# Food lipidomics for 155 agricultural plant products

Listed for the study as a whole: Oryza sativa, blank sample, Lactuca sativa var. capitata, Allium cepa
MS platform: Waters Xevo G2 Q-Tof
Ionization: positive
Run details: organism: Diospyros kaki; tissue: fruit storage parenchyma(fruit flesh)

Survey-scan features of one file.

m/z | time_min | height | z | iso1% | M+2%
1007.827 | 10.10 | 6.8e2 | - | - | -
1056.844 | 10.10 | 2.4e2 | - | - | -
139.119 | 10.11 | 5.4e2 | - | - | -
125.109 | 10.11 | 4.1e2 | - | - | -
129.100 | 10.11 | 3.7e2 | - | - | -
118.083 | 10.11 | 3.4e2 | - | - | -
790.677 | 10.11 | 2.6e2 | - | - | -
413.264 | 10.11 | 2.4e2 | - | - | -
392.284 | 10.11 | 6.0e2 | - | - | -
167.035 | 10.11 | 4.1e2 | - | - | -
1043.839 | 10.11 | 2.5e2 | - | - | -
142.123 | 10.12 | 3.8e2 | - | - | -
778.612 | 10.12 | 2.7e2 | - | - | -
1057.887 | 10.12 | 2.7e2 | - | - | -
129.104 | 10.13 | 4.8e2 | - | - | -
111.093 | 10.13 | 4.7e2 | - | - | -
777.623 | 10.13 | 3.2e2 | - | - | -
1007.811 | 10.13 | 2.4e2 | - | - | -
791.646 | 10.13 | 3.2e2 | - | - | -
338.335 | 10.13 | 2.4e2 | - | - | -
1064.886 | 10.14 | 2.7e2 | - | - | -
1058.862 | 10.14 | 2.5e2 | 1 | 81 | -
183.154 | 10.14 | 3.6e2 | - | - | -
128.101 | 10.14 | 3.4e2 | - | - | -
1019.836 | 10.14 | 2.8e2 | - | - | -
241.202 | 10.14 | 2.7e2 | - | - | -
139.124 | 10.15 | 4.9e2 | - | - | -
1033.847 | 10.15 | 4.6e2 | - | - | -
762.638 | 10.15 | 3.5e2 | - | - | -
165.137 | 10.16 | 2.3e2 | - | - | -
111.090 | 10.16 | 4.0e2 | - | - | -
392.295 | 10.16 | 3.1e2 | - | - | -
777.633 | 10.16 | 2.8e2 | - | - | -
759.594 | 10.17 | 3.3e2 | - | - | -
114.092 | 10.18 | 3.9e2 | - | - | -
137.105 | 10.18 | 3.2e2 | - | - | -
786.609 | 10.18 | 2.8e2 | - | - | -
1057.854 | 10.18 | 5.4e2 | - | - | -
171.148 | 10.18 | 5.4e2 | - | - | -
156.139 | 10.18 | 5.0e2 | - | - | -
139.127 | 10.18 | 4.5e2 | - | - | -
149.922 | 10.19 | 3.9e2 | - | - | -
170.132 | 10.20 | 8.0e2 | - | - | -
1030.811 | 10.20 | 7.7e2 | - | - | -
1018.828 | 10.20 | 3.1e2 | - | - | -
762.595 | 10.20 | 4.7e2 | - | - | -
125.106 | 10.20 | 3.6e2 | - | - | -
155.117 | 10.21 | 4.4e2 | - | - | -
171.151 | 10.21 | 3.8e2 | - | - | -
199.167 | 10.21 | 3.2e2 | - | - | -
936.886 | 10.21 | 5.8e2 | - | - | -
139.123 | 10.21 | 4.7e2 | - | - | -
1058.865 | 10.22 | 6.0e2 | - | - | -
908.869 | 10.22 | 2.5e2 | - | - | -
167.035 | 10.22 | 3.6e2 | - | - | -
777.612 | 10.22 | 3.4e2 | - | - | -
792.655 | 10.22 | 3.0e2 | - | - | -
183.147 | 10.23 | 5.0e2 | - | - | -
207.168 | 10.23 | 2.8e2 | - | - | -
792.688 | 10.23 | 2.8e2 | - | - | -
803.639 | 10.23 | 2.6e2 | - | - | -
338.341 | 10.23 | 4.0e2 | - | - | -
114.093 | 10.23 | 3.2e2 | - | - | -
663.633 | 10.24 | 2.8e2 | - | - | -
427.381 | 10.24 | 6.0e2 | - | - | -
935.857 | 10.24 | 5.7e2 | - | - | -
129.107 | 10.24 | 3.6e2 | - | - | -
1017.843 | 10.24 | 3.3e2 | 1 | 51 | -
908.855 | 10.24 | 2.3e2 | - | - | -
988.834 | 10.25 | 5.1e2 | 1 | 57 | -
763.647 | 10.25 | 3.7e2 | - | - | -
125.112 | 10.25 | 5.4e2 | - | - | -
137.106 | 10.25 | 2.9e2 | - | - | -
279.155 | 10.25 | 2.6e2 | - | - | -
170.158 | 10.25 | 2.5e2 | - | - | -
265.146 | 10.26 | 4.3e2 | - | - | -
183.143 | 10.26 | 2.6e2 | - | - | -
199.168 | 10.26 | 2.6e2 | - | - | -
762.615 | 10.26 | 2.4e2 | - | - | -
129.100 | 10.26 | 5.9e2 | - | - | -
664.601 | 10.26 | 2.3e2 | - | - | -
1058.857 | 10.27 | 7.9e2 | - | - | -
301.217 | 10.27 | 4.1e2 | - | - | -
392.263 | 10.27 | 2.7e2 | - | - | -
1008.833 | 10.27 | 2.6e2 | - | - | -
663.609 | 10.28 | 6.2e2 | - | - | -
171.149 | 10.28 | 4.8e2 | - | - | -
111.090 | 10.28 | 3.7e2 | - | - | -
778.617 | 10.28 | 2.6e2 | - | - | -
1033.869 | 10.28 | 6.9e2 | - | - | -
762.642 | 10.28 | 2.8e2 | - | - | -
760.595 | 10.28 | 2.5e2 | - | - | -
934.877 | 10.29 | 5.2e2 | 1 | 70 | -
167.035 | 10.29 | 3.5e2 | - | - | -
151.122 | 10.29 | 3.4e2 | - | - | -
125.108 | 10.29 | 3.7e2 | - | - | -
219.176 | 10.29 | 2.4e2 | - | - | -
139.122 | 10.29 | 7.0e2 | - | - | -
1004.837 | 10.29 | 3.6e2 | - | - | -
151.128 | 10.29 | 2.7e2 | - | - | -
